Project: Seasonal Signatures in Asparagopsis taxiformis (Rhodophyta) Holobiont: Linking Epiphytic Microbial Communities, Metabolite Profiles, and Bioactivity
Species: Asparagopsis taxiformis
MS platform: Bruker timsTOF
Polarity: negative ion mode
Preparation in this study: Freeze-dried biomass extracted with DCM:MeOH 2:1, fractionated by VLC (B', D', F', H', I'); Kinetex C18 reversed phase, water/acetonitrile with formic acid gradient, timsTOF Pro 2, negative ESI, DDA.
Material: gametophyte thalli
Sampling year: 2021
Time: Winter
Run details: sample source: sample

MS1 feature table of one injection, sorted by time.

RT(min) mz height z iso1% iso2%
10.70 733.4343 2.4e3 - - -
10.70 723.4266 2.4e3 - - -
10.70 711.4246 2.2e3 - - -
10.70 732.4443 2.1e3 - - -
10.70 410.2652 2.0e3 - - -
10.70 877.5200 2.0e3 - - -
10.73 611.3838 4.0e3 - - -
10.73 697.5260 4.0e3 - - -
10.73 840.6573 3.9e3 1 54 -
10.73 691.5182 3.9e3 - - -
10.73 127.0014 3.5e3 - - -
10.73 886.6615 3.2e3 - - -
10.73 481.3025 3.0e3 - - -
10.73 708.2495 2.9e3 - - -
10.73 721.4278 2.8e3 - - -
10.73 425.1856 2.6e3 - - -
10.73 174.0774 2.5e3 - - -
10.73 129.0558 2.4e3 - - -
10.73 625.3992 2.2e3 - - -
10.73 657.3348 2.1e3 - - -
10.73 680.4789 2.0e3 - - -
10.76 720.0863 3.7e3 - - -
10.76 705.0027 3.6e3 2 97 -
10.76 824.6467 3.5e3 - - -
10.76 613.3289 3.3e3 - - -
10.76 704.7374 3.2e3 3 103 -
10.76 704.4980 3.1e3 3 102 -
10.76 779.5723 3.1e3 - - -
10.76 738.2196 2.9e3 - - -
10.76 720.6004 2.7e3 - - -
10.76 1173.7608 2.6e3 1 81 -
10.76 735.5272 2.6e3 - - -
10.76 645.5133 2.6e3 - - -
10.76 538.3968 2.6e3 - - -
10.76 715.4243 2.6e3 - - -
10.76 670.6036 2.5e3 - - -
10.76 739.4724 2.3e3 - - -
10.76 680.6184 2.3e3 - - -
10.76 174.8411 2.3e3 - - -
10.76 680.4500 2.2e3 - - -
10.76 755.4266 2.1e3 - - -
10.76 705.3919 2.0e3 - - -
10.76 586.3631 2.0e3 - - -
10.76 171.1029 1.9e3 - - -
10.79 801.5723 3.9e3 1 65 -
10.79 704.7007 3.7e3 3 86 -
10.79 704.8703 3.6e3 - - -
10.79 525.3104 3.6e3 - - -
10.79 704.9368 3.6e3 2 79 -
10.79 704.9046 3.6e3 - - -
10.79 704.6760 3.5e3 3 96 -
10.79 705.1490 3.5e3 2 87 -
10.79 704.9727 3.3e3 2 119 -
10.79 121.0296 3.3e3 - - -
10.79 704.7735 3.2e3 3 98 -
10.79 493.3911 3.2e3 - - -
10.79 945.1365 3.2e3 - - -
10.79 705.6805 3.0e3 - - -
10.79 669.6048 2.9e3 - - -
10.79 740.2180 2.8e3 - - -
10.79 705.8764 2.8e3 - - -
10.79 773.6336 2.8e3 - - -
10.79 511.2602 2.6e3 - - -
10.79 705.9783 2.6e3 - - -
10.79 825.5723 2.4e3 - - -
10.79 695.4724 2.4e3 - - -
10.79 196.8430 2.3e3 - - -
10.79 703.4901 2.2e3 - - -
10.79 706.0632 2.2e3 - - -
10.82 154.9475 3.8e3 - - -
10.82 779.5177 3.8e3 1 69 -
10.82 320.9979 3.6e3 - - -
10.82 292.8923 3.1e3 - - -
10.82 514.2733 3.1e3 - - -
10.82 692.5785 2.8e3 - - -
10.82 840.4790 2.7e3 - - -
10.82 299.2019 2.6e3 - - -
10.82 720.7332 2.6e3 - - -
10.82 703.4630 2.5e3 - - -
10.82 671.4322 2.4e3 - - -
10.82 747.5444 2.2e3 - - -
10.82 704.1261 2.2e3 3 135 -
10.82 612.3860 1.9e3 - - -
10.85 761.5729 4.0e3 1 77 53
10.85 717.5737 3.6e3 - - -
10.85 681.4124 3.4e3 - - -
10.85 738.4719 3.3e3 - - -
10.85 846.6389 3.2e3 - - -
10.85 582.3590 2.6e3 - - -
10.85 749.5434 2.3e3 - - -
10.85 695.5467 2.3e3 - - -
10.85 731.6285 2.2e3 - - -
10.85 681.3204 2.2e3 - - -
10.89 403.3246 4.1e3 - - -
10.89 357.3196 4.0e3 - - -
10.89 755.5281 3.9e3 1 54 61
10.89 510.2632 3.3e3 - - -
10.89 647.3062 3.3e3 - - -
10.89 765.5561 3.2e3 - - -
10.89 343.2676 3.2e3 - - -
10.89 443.1417 3.1e3 - - -
10.89 763.5133 2.8e3 - - -
10.89 517.2816 2.6e3 - - -
10.89 725.4422 2.6e3 - - -
10.89 531.3733 2.5e3 - - -
10.89 569.2828 2.4e3 - - -
10.89 601.3549 2.2e3 - - -
10.89 562.4407 2.2e3 - - -
10.89 145.0327 2.1e3 - - -
10.89 228.8332 2.0e3 - - -
10.89 626.5727 1.8e3 - - -
10.92 383.1749 3.6e3 - - -
10.92 821.5444 2.9e3 - - -
10.92 540.3261 2.5e3 - - -
10.92 605.4463 2.5e3 - - -
10.92 695.5114 2.2e3 - - -
10.92 703.4558 2.1e3 - - -
10.92 737.5636 2.0e3 - - -
10.92 253.0936 1.8e3 - - -
10.95 237.0988 3.6e3 - - -
10.95 284.2615 2.8e3 - - -
10.95 421.1490 2.6e3 - - -
10.98 365.2188 3.2e3 - - -
11.01 170.8451 2.1e3 - - -
11.01 591.4305 2.0e3 - - -
11.01 665.4889 1.8e3 - - -
11.01 179.0378 1.6e3 - - -
11.01 702.3721 1.4e3 - - -
11.04 101.9338 3.7e3 - - -
11.04 131.9448 2.4e3 - - -
11.04 769.4862 2.0e3 - - -
11.04 187.8772 1.8e3 - - -
11.04 736.5284 1.6e3 - - -
11.04 339.2365 1.4e3 - - -
11.04 688.9323 1.2e3 - - -
11.07 759.5091 4.2e3 - - -
11.07 363.1851 3.4e3 - - -
11.07 487.2688 3.2e3 - - -
11.07 288.7789 2.8e3 - - -
11.07 239.0940 2.3e3 - - -
11.07 760.6198 2.0e3 - - -
11.07 172.9106 1.9e3 - - -
11.07 357.2472 1.8e3 - - -
11.07 313.1138 1.5e3 - - -
11.07 737.5273 1.4e3 - - -
11.07 341.1745 1.4e3 - - -
11.07 447.2379 1.2e3 - - -
11.10 172.8432 4.0e3 - - -
11.10 302.9882 2.9e3 - - -
11.10 692.2656 2.6e3 - - -
11.10 805.5464 2.5e3 - - -
11.10 124.9245 2.0e3 - - -
11.10 781.5093 1.8e3 - - -
11.10 115.0766 1.7e3 - - -
11.10 339.2001 1.7e3 - - -
11.10 725.4553 1.5e3 - - -
11.10 688.7853 1.3e3 - - -
11.10 688.3519 1.2e3 - - -
11.10 722.5490 1.1e3 - - -
11.12 504.3830 4.1e3 - - -
11.12 199.1704 4.1e3 - - -
11.12 485.0738 4.0e3 - - -
11.12 709.4920 3.1e3 - - -
11.12 732.4504 2.7e3 - - -
11.12 575.4326 2.2e3 - - -
11.12 565.4428 1.9e3 - - -
11.12 433.2637 1.7e3 - - -
11.12 236.1053 1.6e3 - - -
11.12 254.9867 1.6e3 - - -
11.12 487.4013 1.5e3 - - -
11.12 352.2054 1.4e3 - - -
11.12 688.4170 1.3e3 - - -
11.12 735.4845 1.3e3 - - -
11.15 760.5107 2.9e3 1 54 -
11.15 311.1177 2.9e3 - - -
11.15 126.9222 2.0e3 - - -
11.15 469.2296 1.8e3 - - -
11.15 792.5426 1.5e3 - - -
11.18 759.6175 2.8e3 - - -
11.18 659.4297 2.4e3 - - -
11.18 593.4414 2.1e3 - - -
11.18 669.3004 1.6e3 - - -
11.18 282.2527 1.5e3 - - -
11.18 200.9866 1.2e3 - - -
11.21 144.9650 2.1e3 - - -
11.21 221.1549 1.8e3 - - -
11.23 591.4633 4.2e3 1 43 -
11.25 605.4791 3.1e3 1 55 -
11.25 461.3495 2.4e3 - - -
11.25 708.2506 2.2e3 - - -
11.25 456.2704 1.8e3 - - -
11.25 681.3223 1.6e3 - - -
11.25 197.9019 1.4e3 - - -
11.25 174.9542 1.2e3 - - -
11.25 688.1521 1.2e3 - - -
11.28 556.3012 4.0e3 - - -
11.28 391.0217 3.2e3 - - -
11.28 666.3031 2.4e3 - - -
11.28 536.2953 1.9e3 - - -
11.28 305.0034 1.6e3 - - -
11.33 641.5008 2.6e3 - - -
11.33 451.3807 1.4e3 - - -
11.35 298.2395 2.5e3 - - -
11.38 714.3401 1.5e3 - - -
11.40 674.2872 2.3e3 - - -
11.45 461.3638 1.5e3 - - -
11.47 316.8900 1.6e3 - - -
11.47 328.2866 1.5e3 - - -
11.52 378.8522 2.2e3 - - -
11.54 234.9211 2.7e3 - - -
11.54 376.8562 2.4e3 - - -
11.54 239.9117 2.2e3 - - -
11.54 668.3192 1.4e3 - - -
11.54 256.9223 1.2e3 - - -
11.56 380.8478 2.2e3 - - -
11.58 237.9161 2.5e3 - - -
11.58 682.3337 1.9e3 - - -
11.61 411.2572 2.9e3 - - -
11.61 174.9538 2.1e3 - - -
11.61 440.8139 1.8e3 - - -
11.61 442.8103 1.7e3 - - -
11.63 176.9495 4.0e3 - - -
11.63 156.9435 2.5e3 - - -
11.63 150.8870 1.8e3 - - -
11.63 163.0964 1.6e3 - - -
11.63 152.8838 1.3e3 - - -
11.66 284.2601 3.1e3 - - -
11.66 217.8542 2.5e3 - - -
11.66 413.2530 1.7e3 - - -
11.66 179.9449 1.6e3 - - -
11.68 123.9692 3.4e3 - - -
11.68 202.8908 2.8e3 - - -
11.68 280.8675 2.6e3 - - -
11.68 691.2871 2.5e3 - - -
11.68 305.0320 2.3e3 - - -
11.68 268.9287 1.6e3 - - -
11.68 262.8874 1.5e3 - - -
11.71 500.7791 2.8e3 - - -
11.71 466.8069 2.8e3 - - -
11.71 124.9665 2.4e3 - - -
11.71 340.8333 2.0e3 - - -
11.71 358.8442 1.7e3 - - -
11.71 324.8725 1.7e3 - - -
11.71 302.8712 1.5e3 - - -
11.73 300.8749 4.2e3 - - -
11.73 242.9037 3.7e3 - - -
11.73 298.8792 3.6e3 - - -
11.73 420.9721 2.9e3 - - -
11.73 160.9347 2.9e3 - - -
11.73 180.9270 2.7e3 - - -
11.73 438.8178 2.3e3 - - -
11.73 420.8068 2.2e3 - - -
11.73 176.8843 1.6e3 - - -
11.73 502.7760 1.5e3 - - -
11.73 138.8903 1.5e3 - - -
11.75 436.8212 3.6e3 - - -
11.75 279.8712 2.6e3 - - -
11.75 256.8687 1.3e3 - - -
11.77 416.8146 4.3e3 1 42 95
11.79 256.8470 3.5e3 - - -
11.79 178.8443 2.6e3 - - -
11.79 356.8484 2.5e3 - - -
11.79 180.8424 2.0e3 - - -
11.79 199.8975 1.6e3 - - -
11.81 294.8315 1.7e3 - - -
11.84 354.8539 4.0e3 - - -
11.84 196.8694 3.0e3 - - -
11.84 134.9732 2.0e3 - - -
11.84 236.8614 1.6e3 - - -
11.91 130.9518 1.7e3 - - -
11.91 119.9472 1.6e3 - - -
11.91 302.8348 1.5e3 - - -
11.91 410.8234 1.5e3 - - -
11.93 286.8911 4.0e3 - - -
11.93 118.9519 2.5e3 - - -
11.93 116.9726 1.8e3 - - -
11.93 304.8577 1.5e3 - - -
11.93 342.8281 1.5e3 - - -
11.95 246.8984 4.3e3 - - -
11.95 248.8953 2.0e3 - - -
11.97 392.8551 3.1e3 - - -
11.97 429.2136 2.9e3 - - -
11.97 408.7981 1.4e3 - - -
11.97 288.8883 1.4e3 - - -
11.99 475.1794 2.2e3 - - -
12.01 234.8726 3.7e3 - - -
12.01 242.8736 2.5e3 - - -
12.02 238.8706 3.8e3 - - -
12.02 236.8706 2.5e3 - - -
12.02 340.7989 1.8e3 - - -
12.02 156.8952 1.7e3 - - -
12.04 159.8941 2.4e3 - - -
12.04 160.8928 2.2e3 - - -
12.04 458.8273 2.2e3 - - -
12.06 162.8936 3.4e3 - - -
12.08 237.8715 3.8e3 - - -
12.08 239.8712 2.7e3 - - -
12.08 100.9259 1.6e3 - - -
12.08 354.8604 1.5e3 - - -
12.08 161.8939 1.4e3 - - -
12.10 164.8959 1.8e3 - - -
12.10 508.0569 1.5e3 - - -
12.10 498.8198 1.3e3 - - -
12.12 245.8761 1.4e3 - - -
12.14 416.8423 3.2e3 - - -
12.14 428.8612 1.4e3 - - -
12.14 216.9345 1.4e3 - - -
12.18 423.8186 1.7e3 - - -
12.18 403.8231 1.4e3 - - -
12.18 394.8525 1.3e3 - - -
12.19 310.8781 2.6e3 - - -
12.19 246.9427 2.0e3 - - -
12.19 718.7612 1.8e3 - - -
12.19 362.8911 1.3e3 - - -
12.19 668.7324 1.2e3 - - -
12.21 456.8352 2.7e3 - - -
12.21 376.9071 2.5e3 - - -
12.21 824.7257 2.4e3 - - -
12.21 434.8546 2.2e3 - - -
12.21 184.9681 1.6e3 - - -
12.21 562.8002 1.5e3 - - -
12.23 192.9116 3.1e3 - - -
12.23 384.8768 1.5e3 - - -
12.23 474.8484 1.4e3 - - -
12.25 546.8256 3.7e3 - - -
12.25 140.9783 3.6e3 - - -
12.25 496.7961 2.4e3 - - -
12.25 368.8493 1.9e3 - - -
12.25 428.8372 1.5e3 - - -
12.26 347.8871 4.2e3 - - -
12.26 350.8703 3.1e3 - - -
12.26 367.8832 3.0e3 - - -
12.26 416.8997 2.4e3 - - -
12.26 522.8063 2.0e3 - - -
12.26 395.8514 1.7e3 - - -
12.28 204.9134 2.4e3 - - -
12.28 562.7688 1.7e3 - - -
12.28 204.9711 1.5e3 - - -
12.30 401.8713 1.9e3 - - -
12.30 540.8209 1.6e3 - - -
12.30 482.8710 1.5e3 - - -
12.30 580.8126 1.4e3 - - -
12.32 162.9603 3.6e3 - - -
12.32 375.8551 2.3e3 - - -
12.32 564.7923 1.5e3 - - -
12.32 417.8615 1.4e3 - - -
12.32 640.7834 1.2e3 - - -
12.33 244.9061 2.3e3 - - -
12.35 310.9354 2.2e3 - - -
12.35 273.8836 2.0e3 - - -
12.35 166.9576 1.7e3 - - -
12.37 134.9730 1.4e3 - - -
12.39 270.9428 1.8e3 - - -
12.40 476.8370 1.3e3 - - -
12.47 436.8445 1.8e3 - - -
12.59 264.9087 2.1e3 - - -
12.64 118.9518 1.4e3 - - -
12.66 370.8728 2.1e3 - - -
12.73 224.9162 2.2e3 - - -
12.73 158.9432 1.4e3 - - -
12.76 330.8802 1.5e3 - - -
12.80 260.8920 1.2e3 - - -
12.97 198.9367 1.1e3 - - -
13.02 154.9476 1.3e3 - - -
13.19 255.2333 1.6e3 - - -
13.24 217.0033 2.9e3 - - -
13.24 273.8838 1.3e3 - - -
13.28 118.9519 1.2e3 - - -
13.29 310.9348 1.2e3 - - -
13.45 370.8721 1.7e3 - - -
13.45 270.9428 1.4e3 - - -
13.48 328.8801 2.9e3 - - -
13.54 394.8510 2.5e3 - - -
13.54 434.8453 1.7e3 - - -
13.54 500.8157 1.4e3 - - -
13.55 246.9428 1.3e3 - - -
13.57 350.8700 2.2e3 - - -
13.59 440.8605 3.1e3 - - -
13.59 310.8778 2.2e3 - - -
13.59 204.9708 1.8e3 - - -
13.59 310.9354 1.3e3 - - -
13.61 222.9152 3.4e3 - - -
13.61 506.8321 2.0e3 - - -
13.61 376.9063 1.6e3 - - -
13.61 456.8347 1.3e3 - - -
13.65 204.9134 2.9e3 - - -
13.65 244.9063 2.4e3 - - -
13.67 140.9783 3.5e3 - - -
13.67 416.8415 2.0e3 - - -
13.67 166.9574 1.6e3 - - -
13.69 299.0448 3.8e3 - - -
13.69 144.9648 3.7e3 - - -
13.69 341.0446 1.7e3 - - -
13.71 343.0632 1.9e3 - - -
13.71 512.9808 1.7e3 - - -
13.73 407.0160 2.5e3 - - -
13.76 315.1583 4.0e3 - - -
13.76 393.1010 1.7e3 - - -
13.76 246.9428 1.3e3 - - -
13.80 390.8318 2.4e3 - - -
